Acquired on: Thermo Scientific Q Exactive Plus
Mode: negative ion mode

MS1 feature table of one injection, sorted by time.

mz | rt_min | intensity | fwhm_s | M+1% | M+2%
106.0413 | 14.66 | 5.6e5 | 2 | - | -
303.2338 | 14.66 | 2.5e5 | 3 | 24 | -
89.0247 | 14.69 | 1.9e5 | 18 | - | -
639.4969 | 14.71 | 2.8e5 | 13 | 46 | 9
116.9212 | 14.71 | 2.5e5 | 7 | - | -
392.3181 | 14.71 | 9.5e4 | 3 | 24 | -
106.0413 | 14.73 | 6.3e5 | 2 | - | -
607.3868 | 14.74 | 1.8e5 | 2 | 39 | -
329.2495 | 14.74 | 1.0e5 | 3 | - | -
183.9349 | 14.77 | 4.3e5 | 26 | 2 | 3
106.0413 | 14.79 | 9.0e5 | 4 | 5 | -
116.9212 | 14.79 | 4.4e5 | 6 | - | -
471.3340 | 14.79 | 1.9e5 | 3 | 28 | -
98.9394 | 14.79 | 1.6e5 | 10 | - | -
132.8682 | 14.79 | 1.2e5 | 10 | - | -
231.9324 | 14.80 | 5.0e5 | 3 | - | -
379.1593 | 14.80 | 4.0e5 | 3 | 23 | -
101.9340 | 14.80 | 3.6e5 | 5 | - | -
398.1332 | 14.80 | 1.1e5 | 3 | 23 | 35
107.0366 | 14.80 | 1.1e5 | 4 | - | -
187.9424 | 14.80 | 9.1e4 | 4 | - | -
279.2338 | 14.80 | 9.1e4 | 5 | 20 | -
196.0370 | 14.81 | 2.2e5 | 11 | 7 | -
391.2633 | 14.84 | 2.0e5 | 3 | 23 | 30
625.5178 | 14.85 | 2.5e5 | 7 | 40 | 10
586.5070 | 14.86 | 2.8e5 | 8 | 41 | 8
383.3542 | 14.87 | 6.2e5 | 8 | 25 | 4
101.9341 | 14.87 | 2.6e5 | 6 | 7 | -
397.2276 | 14.87 | 2.4e5 | 4 | 19 | 4
603.4973 | 14.87 | 1.3e5 | 7 | - | -
362.2382 | 14.87 | 1.2e5 | 6 | 20 | -
561.3660 | 14.87 | 1.1e5 | 2 | 28 | -
475.3444 | 14.87 | 9.1e4 | 2 | 28 | -
606.2430 | 14.89 | 5.0e5 | 4 | 46 | 19
106.0413 | 14.89 | 2.1e5 | 2 | - | -
479.3603 | 14.89 | 1.2e5 | 3 | 30 | -
503.2155 | 14.89 | 1.0e5 | 4 | 35 | 14
518.3713 | 14.89 | 9.9e4 | 3 | 27 | -
84.0081 | 14.89 | 9.7e4 | 11 | - | -
375.1859 | 14.90 | 2.8e5 | 6 | 23 | 8
329.2497 | 14.90 | 1.4e5 | 2 | 28 | -
421.1916 | 14.90 | 1.0e5 | 6 | 33 | 10
437.3648 | 14.91 | 5.2e5 | 9 | 30 | 4
367.2653 | 14.91 | 8.9e4 | 2 | 24 | -
106.0413 | 14.92 | 5.0e5 | 2 | - | -
299.2600 | 14.92 | 1.1e5 | 3 | 20 | -
101.9811 | 14.95 | 3.8e5 | 22 | - | -
168.9872 | 14.95 | 1.0e5 | 25 | 4 | -
116.9212 | 14.97 | 3.0e5 | 6 | - | -
106.0413 | 15.01 | 7.9e5 | 2 | 5 | -
116.9288 | 15.03 | 4.1e5 | 11 | - | -
298.0066 | 15.04 | 1.1e5 | 17 | - | -
549.3661 | 15.04 | 9.6e4 | 3 | 26 | -
144.9238 | 15.06 | 9.9e5 | 4 | - | -
411.3492 | 15.07 | 1.0e6 | 7 | 28 | 4
106.0414 | 15.08 | 9.7e5 | 3 | - | -
368.3181 | 15.10 | 1.0e5 | 3 | 21 | -
84.9909 | 15.13 | 3.8e5 | 3 | - | -
146.9664 | 15.13 | 1.3e5 | 22 | - | -
106.0413 | 15.14 | 6.3e5 | 3 | - | -
299.2601 | 15.18 | 1.9e5 | 3 | 18 | -
481.1586 | 15.18 | 1.9e5 | 3 | 35 | 14
84.9909 | 15.18 | 2.9e5 | 4 | - | -
106.0413 | 15.20 | 5.9e5 | 2 | - | -
372.3130 | 15.20 | 1.0e5 | 4 | 20 | -
625.5177 | 15.21 | 9.8e4 | 4 | 37 | 8
586.5068 | 15.23 | 4.7e5 | 3 | 36 | 7
101.9340 | 15.23 | 4.3e5 | 5 | 5 | -
99.9261 | 15.23 | 3.6e5 | 6 | 7 | 4
107.0366 | 15.23 | 3.6e5 | 3 | - | -
394.3336 | 15.23 | 2.9e5 | 3 | 30 | 4
131.0367 | 15.23 | 2.2e5 | 2 | - | -
90.0100 | 15.23 | 1.8e5 | 2 | - | -
134.8950 | 15.23 | 1.8e5 | 46 | - | -
98.9394 | 15.23 | 1.8e5 | 5 | - | -
117.9289 | 15.23 | 1.2e5 | 4 | 8 | -
325.1852 | 15.25 | 9.1e5 | 3 | 19 | 5
469.3910 | 15.25 | 8.7e5 | 3 | 29 | 6
231.9323 | 15.25 | 6.6e5 | 4 | - | -
116.9211 | 15.25 | 5.6e5 | 15 | 6 | 5
355.1592 | 15.25 | 4.7e5 | 4 | 21 | 2
339.2008 | 15.25 | 3.2e5 | 3 | 22 | 5
145.9240 | 15.25 | 3.0e5 | 6 | 9 | -
293.1802 | 15.25 | 2.6e5 | 3 | 14 | -
113.9265 | 15.25 | 2.4e5 | 5 | - | -
383.3541 | 15.25 | 2.1e5 | 3 | 27 | -
255.2338 | 15.25 | 2.1e5 | 3 | 14 | -
265.1487 | 15.25 | 2.0e5 | 4 | 13 | -
539.4697 | 15.25 | 1.9e5 | 4 | 38 | 8
411.3491 | 15.25 | 1.7e5 | 3 | 29 | -
187.9424 | 15.25 | 1.4e5 | 4 | - | -
142.9293 | 15.25 | 1.3e5 | 15 | - | -
117.9193 | 15.25 | 1.2e5 | 15 | - | -
311.1696 | 15.25 | 1.2e5 | 2 | 20 | -
594.3973 | 15.25 | 1.0e5 | 3 | 45 | -
128.0357 | 15.25 | 9.9e4 | 4 | - | -
509.2899 | 15.25 | 9.7e4 | 4 | 24 | -
377.2739 | 15.25 | 9.2e4 | 4 | 19 | -
481.1583 | 15.26 | 2.7e5 | 2 | 35 | 14
483.4067 | 15.26 | 2.6e5 | 3 | 32 | -
102.9322 | 15.26 | 1.0e5 | 5 | - | -
719.5487 | 15.26 | 9.7e4 | 5 | 47 | 13
124.0018 | 15.30 | 3.0e5 | 4 | 4 | -
84.9909 | 15.30 | 1.9e5 | 6 | - | -
101.9811 | 15.30 | 1.6e5 | 4 | - | -
191.0079 | 15.30 | 1.4e5 | 4 | 6 | -
145.0519 | 15.31 | 1.3e5 | 2 | - | -
107.0365 | 15.31 | 1.1e5 | 2 | - | -
146.9663 | 15.32 | 1.1e5 | 4 | - | -
169.0260 | 15.33 | 5.1e5 | 30 | - | -
483.4066 | 15.34 | 3.4e5 | 2 | 30 | 5
381.1748 | 15.34 | 2.8e5 | 2 | 26 | -
113.9265 | 15.34 | 2.0e5 | 6 | - | -
459.3491 | 15.35 | 5.2e5 | 2 | 31 | 5
99.9260 | 15.35 | 3.0e5 | 6 | - | -
673.5425 | 15.35 | 1.5e5 | 5 | 52 | 12
281.2493 | 15.35 | 9.1e4 | 2 | 19 | -
327.2550 | 15.37 | 2.9e5 | 3 | 20 | -
107.0366 | 15.37 | 1.1e5 | 3 | - | -
131.0365 | 15.37 | 9.9e4 | 2 | - | -
145.0521 | 15.37 | 8.8e4 | 2 | - | -
183.9348 | 15.39 | 6.9e5 | 11 | 2 | 3
169.0259 | 15.39 | 5.7e5 | 14 | - | -
124.0019 | 15.39 | 2.7e5 | 3 | - | -
101.9811 | 15.39 | 1.3e5 | 3 | - | -
191.0080 | 15.39 | 1.2e5 | 2 | 7 | -
381.1747 | 15.42 | 2.7e5 | 3 | 22 | 3
113.9264 | 15.42 | 1.9e5 | 3 | - | -
598.5066 | 15.42 | 1.2e5 | 2 | 41 | 10
106.0412 | 15.43 | 8.8e5 | 2 | - | -
337.2063 | 15.43 | 1.5e5 | 8 | 20 | -
107.0365 | 15.43 | 1.1e5 | 2 | - | -
106.0412 | 15.46 | 3.5e5 | 3 | - | -
124.0018 | 15.46 | 2.3e5 | 2 | - | -
106.0412 | 15.49 | 1.0e6 | 2 | - | -
124.0018 | 15.49 | 2.6e5 | 4 | - | -
101.9810 | 15.49 | 9.4e4 | 11 | - | -
191.0079 | 15.50 | 1.3e5 | 25 | 7 | -
100.9339 | 15.52 | 1.0e6 | 2 | - | -
90.0099 | 15.52 | 1.4e5 | 3 | - | -
107.0365 | 15.52 | 9.4e4 | 6 | - | -
145.0523 | 15.53 | 1.5e5 | 3 | 6 | -
131.0366 | 15.53 | 1.4e5 | 3 | 9 | -
83.0253 | 15.53 | 1.3e5 | 6 | - | -
84.0092 | 15.62 | 1.1e6 | 2 | - | -
457.2273 | 15.62 | 1.9e5 | 3 | 30 | -
653.5123 | 15.62 | 3.0e5 | 4 | 42 | 10
116.9211 | 15.63 | 2.5e5 | 2 | - | -
116.9287 | 15.63 | 1.7e5 | 5 | - | -
101.9339 | 15.63 | 1.6e5 | 2 | - | -
106.0412 | 15.67 | 5.6e5 | 2 | - | -
90.0099 | 15.69 | 1.0e5 | 2 | - | -
145.0523 | 15.71 | 1.0e5 | 3 | 8 | -
90.0099 | 15.72 | 9.8e4 | 2 | - | -
84.9908 | 15.73 | 1.1e5 | 5 | - | -
124.0017 | 15.74 | 2.2e5 | 2 | - | -
116.9210 | 15.74 | 1.4e5 | 3 | - | -
106.0412 | 15.76 | 1.0e6 | 2 | - | -
99.9260 | 15.77 | 1.1e5 | 5 | - | -
124.0018 | 15.77 | 2.3e5 | 4 | - | -
106.0412 | 15.81 | 4.6e5 | 2 | - | -
639.5328 | 15.81 | 2.8e5 | 7 | 39 | 10
600.5221 | 15.81 | 1.6e5 | 8 | 40 | 10
84.9908 | 15.81 | 9.6e4 | 2 | - | -
116.9210 | 15.83 | 1.6e5 | 3 | - | -
101.9339 | 15.84 | 9.3e4 | 2 | - | -
116.9210 | 15.87 | 1.7e5 | 2 | - | -
101.9339 | 15.87 | 9.7e4 | 2 | - | -
511.3109 | 15.88 | 1.1e5 | 8 | 30 | 5
106.0412 | 15.89 | 1.1e6 | 3 | - | -
90.0098 | 15.89 | 1.1e5 | 1 | - | -
145.0521 | 15.89 | 8.9e4 | 2 | 8 | -
536.3967 | 15.91 | 1.2e5 | 7 | 34 | 6
116.9210 | 15.93 | 1.6e5 | 5 | - | -
101.9339 | 15.94 | 9.7e4 | 3 | - | -
101.9339 | 15.98 | 9.1e4 | 3 | - | -
84.9908 | 16.02 | 1.0e5 | 5 | - | -
124.0017 | 16.03 | 2.3e5 | 7 | - | -
90.0099 | 16.04 | 2.8e5 | 3 | - | -
131.0365 | 16.04 | 2.2e5 | 3 | - | -
145.0522 | 16.04 | 1.6e5 | 4 | - | -
116.0256 | 16.04 | 1.3e5 | 4 | - | -
107.0365 | 16.04 | 1.1e5 | 4 | - | -
107.0446 | 16.04 | 1.1e5 | 4 | - | -
130.0413 | 16.04 | 1.0e5 | 4 | - | -
573.4532 | 16.07 | 1.9e5 | 5 | 44 | -
113.9263 | 16.07 | 1.8e5 | 3 | - | -
327.2911 | 16.07 | 1.3e5 | 7 | - | -
134.8949 | 16.07 | 1.1e5 | 8 | - | -
142.9292 | 16.07 | 1.0e5 | 7 | - | -
116.9210 | 16.08 | 4.4e5 | 4 | 6 | 2
116.9286 | 16.08 | 2.9e5 | 4 | - | -
483.4062 | 16.08 | 2.5e5 | 4 | 31 | 7
339.2004 | 16.08 | 2.5e5 | 4 | 21 | 5
145.9238 | 16.08 | 2.3e5 | 7 | 10 | -
451.3800 | 16.08 | 1.8e5 | 4 | 34 | -
525.3263 | 16.08 | 1.7e5 | 4 | 34 | 3
265.1484 | 16.08 | 1.3e5 | 4 | 14 | 5
600.5217 | 16.09 | 2.7e5 | 4 | 41 | 10
101.9339 | 16.09 | 2.6e5 | 5 | 6 | -
